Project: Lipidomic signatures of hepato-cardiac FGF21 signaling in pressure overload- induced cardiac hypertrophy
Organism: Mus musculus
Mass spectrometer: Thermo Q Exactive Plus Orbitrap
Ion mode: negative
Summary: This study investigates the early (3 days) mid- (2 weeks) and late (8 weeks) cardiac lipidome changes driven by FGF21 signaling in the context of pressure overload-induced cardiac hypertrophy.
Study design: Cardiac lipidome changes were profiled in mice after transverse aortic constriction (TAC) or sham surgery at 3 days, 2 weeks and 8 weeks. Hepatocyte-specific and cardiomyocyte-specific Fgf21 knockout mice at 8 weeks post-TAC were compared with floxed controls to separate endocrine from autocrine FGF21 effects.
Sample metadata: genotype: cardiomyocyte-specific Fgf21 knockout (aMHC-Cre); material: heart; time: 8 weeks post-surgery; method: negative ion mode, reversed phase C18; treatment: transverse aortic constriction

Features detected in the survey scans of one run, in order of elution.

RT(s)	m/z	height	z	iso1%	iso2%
221	870.5303	1.1e5	1	56	-
224	218.8773	1.5e5	-	-	-
224	580.3398	9.6e4	-	-	-
225	161.8928	3.6e5	-	-	-
225	206.8500	7.9e4	-	-	-
226	778.5038	8.1e4	1	58	-
226	176.8583	7.6e4	-	-	-
226	366.8073	6.2e4	-	-	-
226	243.8153	6.0e4	-	-	-
226	743.4880	5.9e4	-	-	-
228	205.8770	1.3e5	-	-	-
230	638.4410	6.8e4	-	-	-
230	339.7882	5.9e4	-	-	-
231	176.8581	7.8e4	-	-	-
231	662.4648	7.3e4	-	-	-
232	867.5192	3.2e5	1	52	16
232	782.4778	1.4e5	1	52	-
232	843.5192	2.3e5	1	50	15
233	854.4990	1.4e5	1	56	-
234	819.5193	3.8e5	1	47	15
234	161.8928	3.5e5	-	-	-
234	210.8479	8.4e4	-	-	-
235	564.3446	1.0e5	-	-	-
235	346.1776	9.1e4	-	-	-
235	767.4880	8.8e4	1	49	-
237	880.5145	2.8e5	1	47	-
237	764.4666	1.2e5	1	55	-
237	182.8606	1.0e5	-	-	-
238	293.1797	6.2e4	-	-	-
239	209.8798	9.0e4	-	-	-
240	846.5300	3.9e5	1	57	15
240	244.8290	7.3e4	-	-	-
241	896.5460	3.3e5	1	56	16
241	302.8653	1.0e5	-	-	-
242	178.8577	1.6e5	-	-	-
242	176.8583	7.9e4	-	-	-
242	303.8665	6.8e4	-	-	-
243	647.4535	5.9e4	-	-	-
244	822.5305	9.4e4	1	50	-
247	830.4988	1.3e5	1	64	-
247	206.8784	7.9e4	-	-	-
247	855.5037	1.6e5	-	-	-
247	894.5881	1.2e5	1	32	-
247	910.5829	1.1e5	1	75	-
248	161.8928	3.9e5	-	-	-
248	869.5350	1.6e5	1	61	-
248	178.8577	1.5e5	-	-	-
248	218.8773	1.4e5	-	-	-
249	204.8781	1.2e5	-	-	-
249	793.5036	1.0e5	1	49	-
249	176.8583	7.2e4	-	-	-
250	293.1791	6.0e4	-	-	-
251	817.5036	1.9e5	1	58	-
251	856.5128	1.1e5	-	-	-
251	210.8478	1.0e5	-	-	-
251	212.9973	6.3e4	-	-	-
253	758.4776	9.9e4	1	58	-
254	795.5197	1.5e5	1	47	-
254	821.5909	9.6e4	-	-	-
254	337.8560	8.0e4	-	-	-
255	178.8576	1.3e5	-	-	-
255	717.4721	1.0e5	-	-	-
256	161.8928	3.8e5	-	-	-
256	207.8777	1.9e5	-	-	-
256	300.8657	5.8e4	-	-	-
257	333.8566	4.0e5	-	-	-
257	330.8576	3.3e5	-	-	-
257	158.0810	3.2e5	-	-	-
257	338.8580	2.5e5	-	-	-
257	174.8598	1.7e5	-	-	-
257	304.8660	1.3e5	-	-	-
257	179.8591	1.1e5	-	-	-
257	176.8583	9.8e4	-	-	-
257	203.8774	7.9e4	-	-	-
257	180.8549	6.8e4	-	-	-
257	806.4991	6.6e4	-	-	-
257	179.8560	6.2e4	-	-	-
257	212.9972	6.0e4	-	-	-
258	164.8943	4.0e5	-	-	-
258	335.8567	2.6e5	-	-	-
258	332.8560	2.3e5	-	-	-
258	247.8237	1.4e5	-	-	-
258	823.5334	1.3e5	1	33	-
258	301.8663	9.5e4	-	-	-
258	218.8773	1.4e5	-	-	-
258	241.8252	9.2e4	-	-	-
258	182.8556	8.6e4	-	-	-
259	806.5355	1.2e5	1	47	-
260	761.5459	1.4e5	1	45	-
260	804.5198	9.4e4	1	56	-
261	652.4566	2.2e5	1	33	-
261	886.5826	6.0e4	-	-	-
262	245.8159	8.5e4	-	-	-
264	210.8477	6.9e4	-	-	-
265	762.5090	7.8e4	-	-	-
266	938.5933	8.2e4	1	60	-
266	884.4185	6.7e4	1	72	-
266	933.4233	9.6e4	1	68	-
266	860.5459	9.5e4	1	63	-
266	1071.4910	7.1e4	-	-	-
266	183.8551	6.1e4	-	-	-
267	743.4877	1.7e5	1	39	-
267	359.8461	8.6e4	-	-	-
267	230.9881	7.7e4	-	-	-
268	212.9972	6.4e4	-	-	-
268	176.8582	6.3e4	-	-	-
269	898.5616	1.8e5	1	48	-
269	366.8075	5.9e4	-	-	-
271	210.8479	8.3e4	-	-	-
271	834.5303	1.3e5	1	55	-
271	874.5618	1.3e5	1	64	-
273	178.8577	1.5e5	-	-	-
273	409.3118	1.2e5	-	-	-
274	795.5193	1.9e5	1	56	-
274	519.0270	6.4e4	-	-	-
274	745.5043	6.4e4	-	-	-
274	559.0411	6.4e4	-	-	-
277	217.8776	3.1e5	-	-	-
277	856.5509	1.8e5	1	51	-
278	178.8577	1.2e5	-	-	-
278	841.5356	9.5e4	-	-	-
279	821.5350	1.1e5	-	-	-
279	938.5237	6.2e4	1	56	-
279	973.4751	6.1e4	1	60	-
279	212.9101	1.3e5	-	-	-
279	455.0144	6.1e4	-	-	-
280	907.5354	2.5e5	1	64	17
281	772.4943	1.2e5	1	52	-
281	245.0040	7.2e4	-	-	-
281	230.9883	6.7e4	-	-	-
281	321.0181	6.2e4	-	-	-
282	685.5312	6.5e4	-	-	-
282	804.4985	1.5e5	1	55	-
282	244.9038	6.6e4	-	-	-
282	301.0118	6.0e4	-	-	-
283	158.0810	3.8e5	-	-	-
283	358.8484	6.2e4	-	-	-
284	810.5092	3.8e5	1	56	18
284	749.5458	1.8e5	1	38	-
285	860.5463	3.1e5	1	60	13
285	264.9908	6.1e4	-	-	-
286	806.4986	1.7e5	1	69	-
286	858.5664	9.9e4	-	-	-
286	778.5039	7.5e4	-	-	-
286	293.1797	6.5e4	-	-	-
286	371.0152	7.5e4	-	-	-
286	215.8453	6.5e4	-	-	-
287	731.4878	7.7e4	-	-	-
287	997.4763	7.1e4	1	93	-
287	962.5235	6.8e4	1	92	-
288	786.5095	1.2e5	1	48	-
289	908.5827	1.8e5	1	47	24
289	228.9051	6.7e4	-	-	-
289	788.5241	6.4e4	-	-	-
289	389.0062	5.9e4	-	-	-
290	257.0050	6.3e4	-	-	-
290	176.8582	6.2e4	-	-	-
290	177.9075	6.0e4	-	-	-
291	243.9529	8.2e4	-	-	-
291	960.4429	6.5e4	-	-	-
292	832.5146	3.2e5	-	-	-
292	212.9972	6.6e4	-	-	-
293	397.0309	5.8e4	-	-	-
293	342.8555	1.0e5	-	-	-
294	736.4933	3.6e5	1	44	-
294	219.8780	2.5e5	-	-	-
294	236.9299	1.5e5	-	-	-
294	529.0306	1.0e5	-	-	-
294	230.9312	9.4e4	-	-	-
294	337.0297	9.2e4	-	-	-
294	519.0268	7.5e4	-	-	-
294	269.0054	7.1e4	-	-	-
294	545.0254	6.5e4	-	-	-
294	485.0244	6.4e4	-	-	-
294	509.0443	6.2e4	-	-	-
294	176.0706	6.1e4	-	-	-
294	223.0193	6.1e4	-	-	-
294	796.5144	6.0e4	-	-	-
294	403.0216	5.9e4	-	-	-
294	176.9970	5.8e4	-	-	-
295	203.9401	2.7e5	-	-	-
295	180.9724	1.2e5	-	-	-
295	212.9971	1.2e5	-	-	-
295	233.9303	1.1e5	-	-	-
295	383.0156	9.3e4	-	-	-
295	152.9956	6.9e4	-	-	-
295	268.9856	6.6e4	-	-	-
295	353.0048	6.4e4	-	-	-
295	513.0361	5.9e4	-	-	-
295	639.0655	5.9e4	-	-	-
295	235.9305	5.8e4	-	-	-
296	1023.4911	3.4e5	1	66	34
296	828.5194	2.9e5	1	43	-
296	200.9392	2.8e5	-	-	-
296	864.5327	2.4e5	1	73	-
296	762.5098	1.1e5	-	-	-
296	154.9729	1.1e5	-	-	-
296	481.0300	8.8e4	-	-	-
296	579.0277	8.6e4	-	-	-
296	308.9980	8.3e4	-	-	-
